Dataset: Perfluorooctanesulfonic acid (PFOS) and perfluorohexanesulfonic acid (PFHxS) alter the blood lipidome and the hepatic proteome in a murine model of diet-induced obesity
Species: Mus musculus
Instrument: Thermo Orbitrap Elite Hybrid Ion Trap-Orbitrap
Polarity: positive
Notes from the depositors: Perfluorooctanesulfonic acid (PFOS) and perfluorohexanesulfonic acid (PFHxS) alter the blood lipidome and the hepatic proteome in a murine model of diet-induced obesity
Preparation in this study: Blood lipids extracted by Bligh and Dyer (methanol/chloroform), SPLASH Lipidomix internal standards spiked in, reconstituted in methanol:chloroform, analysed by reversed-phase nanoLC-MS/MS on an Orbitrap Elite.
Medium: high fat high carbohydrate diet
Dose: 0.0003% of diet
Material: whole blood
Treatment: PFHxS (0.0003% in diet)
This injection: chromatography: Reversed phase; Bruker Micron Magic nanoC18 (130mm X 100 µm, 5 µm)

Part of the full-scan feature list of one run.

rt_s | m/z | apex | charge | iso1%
1031 | 389.178 | 5.3e3 | 1 | 15
1031 | 374.080 | 9.6e2 | - | -
1032 | 469.329 | 1.2e3 | - | -
1036 | 392.288 | 1.6e3 | - | -
1037 | 588.856 | 8.4e2 | - | -
1038 | 821.820 | 8.4e2 | - | -
1040 | 696.846 | 4.0e3 | - | -
1040 | 832.821 | 2.3e3 | - | -
1040 | 533.191 | 1.7e3 | - | -
1042 | 364.974 | 8.7e2 | - | -
1045 | 350.187 | 1.8e3 | - | -
1045 | 355.209 | 8.7e2 | - | -
1047 | 385.292 | 9.3e2 | - | -
1049 | 481.834 | 9.0e2 | - | -
1058 | 560.871 | 4.1e3 | - | -
1061 | 566.888 | 3.5e3 | - | -
1061 | 520.848 | 8.3e2 | - | -
1062 | 535.143 | 9.3e2 | - | -
1062 | 534.864 | 7.8e2 | - | -
1062 | 574.856 | 7.8e2 | - | -
1064 | 433.889 | 8.8e2 | - | -
1066 | 363.163 | 1.7e3 | - | -
1068 | 389.178 | 9.7e2 | - | -
1083 | 600.869 | 1.6e3 | - | -
1083 | 537.858 | 1.1e3 | - | -
1085 | 736.843 | 2.1e3 | - | -
1085 | 376.899 | 1.4e3 | - | -
1085 | 653.142 | 1.2e3 | - | -
1085 | 670.174 | 1.1e3 | - | -
1086 | 730.826 | 1.8e3 | - | -
1088 | 594.852 | 1.1e3 | - | -
1093 | 673.833 | 8.3e2 | - | -
1097 | 433.204 | 1.5e4 | 1 | 19
1097 | 411.222 | 5.7e3 | 1 | 22
1097 | 428.249 | 2.7e3 | - | -
1102 | 469.106 | 8.6e2 | - | -
1106 | 430.888 | 1.1e4 | 1 | 8
1106 | 434.882 | 3.4e3 | - | -
1106 | 452.870 | 3.1e3 | - | -
1107 | 393.209 | 1.7e4 | 1 | 16
1107 | 371.227 | 1.2e4 | 1 | 15
1107 | 388.254 | 9.5e3 | 1 | 19
1110 | 449.121 | 1.3e3 | - | -
1111 | 889.232 | 1.4e3 | - | -
1111 | 453.231 | 9.2e2 | - | -
1114 | 522.113 | 1.0e3 | - | -
1115 | 358.070 | 9.9e2 | - | -
1118 | 413.058 | 7.8e2 | - | -
1123 | 394.301 | 2.2e3 | - | -
1125 | 579.169 | 1.9e3 | - | -
1125 | 557.187 | 1.3e3 | - | -
1126 | 552.232 | 1.1e3 | - | -
1131 | 402.233 | 1.2e3 | - | -
1132 | 645.849 | 3.4e3 | 1 | 10
1132 | 407.189 | 1.4e3 | - | -
1137 | 433.204 | 2.5e3 | - | -
1137 | 411.222 | 1.1e3 | - | -
1137 | 512.237 | 8.3e2 | - | -
1154 | 472.275 | 1.0e4 | 1 | 23
1156 | 455.249 | 1.5e4 | 1 | 19
1160 | 492.301 | 1.0e3 | - | -
1164 | 437.236 | 2.0e4 | 1 | 17
1164 | 432.280 | 1.8e4 | 1 | 18
1164 | 415.254 | 1.5e4 | 1 | 20
1166 | 377.146 | 1.3e3 | - | -
1174 | 450.873 | 1.7e3 | - | -
1174 | 456.864 | 1.3e3 | - | -
1176 | 430.888 | 9.2e3 | - | -
1176 | 432.885 | 7.3e3 | 1 | 13
1176 | 428.891 | 4.4e3 | - | -
1176 | 454.867 | 2.5e3 | - | -
1176 | 452.870 | 2.1e3 | - | -
1176 | 436.879 | 1.1e3 | - | -
1176 | 448.099 | 9.2e2 | - | -
1179 | 627.838 | 9.5e2 | - | -
1181 | 623.195 | 2.9e3 | 1 | 23
1181 | 596.258 | 2.6e3 | 1 | 25
1181 | 618.240 | 9.0e2 | - | -
1184 | 601.214 | 2.0e3 | 1 | 28
1185 | 685.845 | 9.2e2 | - | -
1189 | 556.263 | 1.7e3 | - | -
1189 | 446.260 | 1.7e3 | - | -
1189 | 451.215 | 1.6e3 | - | -
1189 | 583.200 | 1.4e3 | - | -
1189 | 561.219 | 1.2e3 | - | -
1189 | 429.233 | 9.0e2 | - | -
1193 | 477.230 | 4.1e3 | - | -
1193 | 455.249 | 2.5e3 | 1 | 26
1193 | 472.275 | 1.8e3 | - | -
1193 | 889.233 | 1.6e3 | 1 | 73
1201 | 679.830 | 8.1e2 | - | -
1204 | 537.231 | 9.7e2 | - | -
1207 | 536.328 | 1.3e3 | - | -
1212 | 459.280 | 2.4e4 | 1 | 17
1212 | 481.262 | 2.4e4 | 1 | 22
1216 | 890.233 | 4.2e3 | - | -
1216 | 815.214 | 2.4e3 | 1 | 55
1216 | 454.867 | 2.2e3 | - | -
1220 | 1110.787 | 7.9e2 | - | -
1222 | 666.391 | 8.6e2 | - | -
1223 | 781.824 | 2.9e3 | - | -
1223 | 469.105 | 8.8e2 | - | -
1228 | 640.284 | 4.3e3 | 1 | 35
1228 | 667.222 | 3.6e3 | 1 | 22
1228 | 645.240 | 2.7e3 | 1 | 23
1228 | 661.205 | 8.4e2 | - | -
1231 | 662.266 | 1.9e3 | 1 | 34
1231 | 623.258 | 1.4e3 | - | -
1234 | 464.894 | 1.3e3 | - | -
1235 | 600.290 | 2.4e3 | 1 | 27
1235 | 490.286 | 1.5e3 | - | -
1235 | 369.106 | 1.3e3 | - | -
1235 | 473.259 | 1.1e3 | - | -
1235 | 583.263 | 9.8e2 | - | -
1237 | 495.241 | 1.4e3 | - | -
1237 | 627.227 | 1.2e3 | - | -
1237 | 431.892 | 9.4e2 | - | -
1239 | 605.245 | 1.2e3 | - | -
1239 | 403.004 | 1.1e3 | - | -
1239 | 358.071 | 9.9e2 | - | -
1239 | 424.986 | 8.3e2 | - | -
1241 | 521.257 | 7.0e3 | 1 | 30
1241 | 499.275 | 5.7e3 | 1 | 27
1241 | 516.301 | 5.1e3 | - | -
1241 | 381.022 | 3.4e3 | 1 | 23
1243 | 596.154 | 2.2e3 | 1 | 41
1243 | 369.122 | 1.4e3 | - | -
1245 | 580.354 | 1.6e3 | - | -
1245 | 454.970 | 1.1e3 | - | -
1245 | 376.066 | 9.8e2 | - | -
1245 | 726.919 | 8.6e2 | - | -
1247 | 581.257 | 1.4e3 | - | -
1247 | 670.151 | 8.5e2 | - | -
1248 | 515.891 | 3.3e3 | - | -
1248 | 596.132 | 1.5e3 | - | -
1248 | 405.210 | 9.9e2 | - | -
1252 | 522.135 | 5.3e3 | - | -
1252 | 529.072 | 7.9e2 | - | -
1253 | 541.262 | 9.2e2 | - | -
1255 | 607.210 | 1.5e3 | - | -
1257 | 394.301 | 2.8e3 | - | -
1261 | 469.105 | 9.8e2 | - | -
1264 | 651.866 | 3.0e3 | - | -
1269 | 711.248 | 2.3e3 | 1 | 33
1269 | 481.834 | 7.7e2 | - | -
1271 | 890.232 | 2.4e3 | - | -
1271 | 667.284 | 1.5e3 | 1 | 33
1271 | 450.873 | 1.5e3 | - | -
1271 | 485.112 | 1.0e3 | - | -
1271 | 448.099 | 8.5e2 | - | -
1271 | 415.272 | 8.2e2 | - | -
1271 | 817.212 | 7.8e2 | - | -
1273 | 684.311 | 4.4e3 | 1 | 36
1273 | 706.292 | 2.1e3 | 1 | 38
1273 | 701.337 | 1.3e3 | - | -
1275 | 689.266 | 2.4e3 | 1 | 36
1275 | 428.204 | 7.7e2 | - | -
1278 | 438.239 | 7.8e2 | - | -
1281 | 644.316 | 2.2e3 | 1 | 44
1281 | 534.312 | 1.5e3 | - | -
1281 | 539.268 | 1.3e3 | - | -
1281 | 627.290 | 1.1e3 | - | -
1281 | 671.253 | 9.8e2 | - | -
1281 | 666.298 | 9.2e2 | - | -
1281 | 649.271 | 8.6e2 | - | -
1281 | 517.285 | 8.4e2 | - | -
1284 | 543.301 | 9.4e3 | 1 | 30
1284 | 560.328 | 7.8e3 | 1 | 26
1284 | 453.343 | 2.0e3 | - | -
1284 | 624.380 | 1.4e3 | - | -
1286 | 625.283 | 1.8e3 | - | -
1286 | 477.231 | 1.6e3 | - | -
1292 | 889.233 | 2.2e3 | - | -
1292 | 890.233 | 2.1e3 | - | -
1296 | 655.122 | 1.0e3 | - | -
1302 | 432.885 | 7.4e3 | - | -
1302 | 428.891 | 5.2e3 | - | -
1302 | 434.882 | 3.2e3 | - | -
1302 | 452.870 | 2.7e3 | - | -
1302 | 443.141 | 1.7e3 | - | -
1302 | 450.873 | 1.3e3 | - | -
1302 | 456.864 | 1.0e3 | - | -
1302 | 436.879 | 8.6e2 | - | -
1302 | 385.153 | 8.3e2 | - | -
1303 | 430.888 | 9.5e3 | - | -
1303 | 454.867 | 2.4e3 | - | -
1303 | 379.916 | 1.6e3 | - | -
1303 | 588.872 | 1.1e3 | - | -
1303 | 534.864 | 9.9e2 | - | -
1303 | 413.057 | 9.3e2 | - | -
1310 | 523.132 | 2.0e3 | - | -
1310 | 745.363 | 1.3e3 | 1 | 35
1310 | 637.093 | 9.2e2 | - | -
1310 | 711.310 | 9.1e2 | - | -
1310 | 358.049 | 7.9e2 | - | -
1312 | 393.297 | 1.6e4 | 1 | 20
1312 | 464.143 | 8.0e3 | - | -
1312 | 728.337 | 4.5e3 | 1 | 29
1312 | 371.315 | 4.0e3 | 1 | 30
1312 | 392.288 | 2.3e3 | - | -
